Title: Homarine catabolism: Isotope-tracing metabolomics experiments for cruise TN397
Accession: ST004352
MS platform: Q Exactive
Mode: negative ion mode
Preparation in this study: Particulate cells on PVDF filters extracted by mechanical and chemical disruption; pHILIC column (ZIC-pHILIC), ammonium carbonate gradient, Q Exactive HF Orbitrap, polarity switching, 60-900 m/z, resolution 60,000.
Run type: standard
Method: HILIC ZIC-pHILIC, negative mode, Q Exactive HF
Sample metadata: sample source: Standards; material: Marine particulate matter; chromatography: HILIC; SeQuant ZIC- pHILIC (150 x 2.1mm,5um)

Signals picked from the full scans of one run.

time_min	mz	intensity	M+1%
4.86	198.0781	2.1e5	-
4.86	119.0240	1.3e5	-
4.86	96.0081	9.0e4	-
4.87	95.0240	4.7e5	-
4.87	96.0556	3.9e5	-
4.87	177.0775	3.2e5	-
4.87	134.0714	3.0e5	-
4.87	149.0460	2.7e5	-
4.87	161.0825	2.5e5	-
4.87	189.0777	2.1e5	-
4.87	119.0604	1.7e5	-
4.87	100.7609	1.7e5	-
4.87	173.0462	1.5e5	-
4.87	61.0362	1.2e5	-
4.87	200.0938	1.2e5	-
4.87	213.0889	1.2e5	-
4.87	109.0508	1.1e5	-
4.87	146.0351	1.1e5	-
4.87	137.0459	9.3e4	-
4.87	79.0290	9.1e4	-
4.87	100.9286	8.4e4	-
4.89	69.0082	2.9e5	-
4.90	87.0188	9.5e4	-
4.92	78.9178	1.3e5	-
4.92	110.0430	1.0e5	-
4.95	94.0400	1.2e5	-
4.95	61.0044	9.5e4	-
4.97	103.0297	1.8e5	-
5.00	123.0666	1.8e5	-
5.01	101.0428	4.8e5	-
5.01	100.7606	2.6e5	-
5.01	165.0774	1.3e5	-
5.03	174.0778	1.1e5	-
5.07	111.0189	2.7e5	-
5.07	167.0569	2.1e5	-
5.07	160.0622	1.7e5	-
5.07	135.0555	1.7e5	-
5.09	292.1405	1.7e5	-
5.10	128.0343	5.4e5	-
5.10	215.0739	1.3e5	-
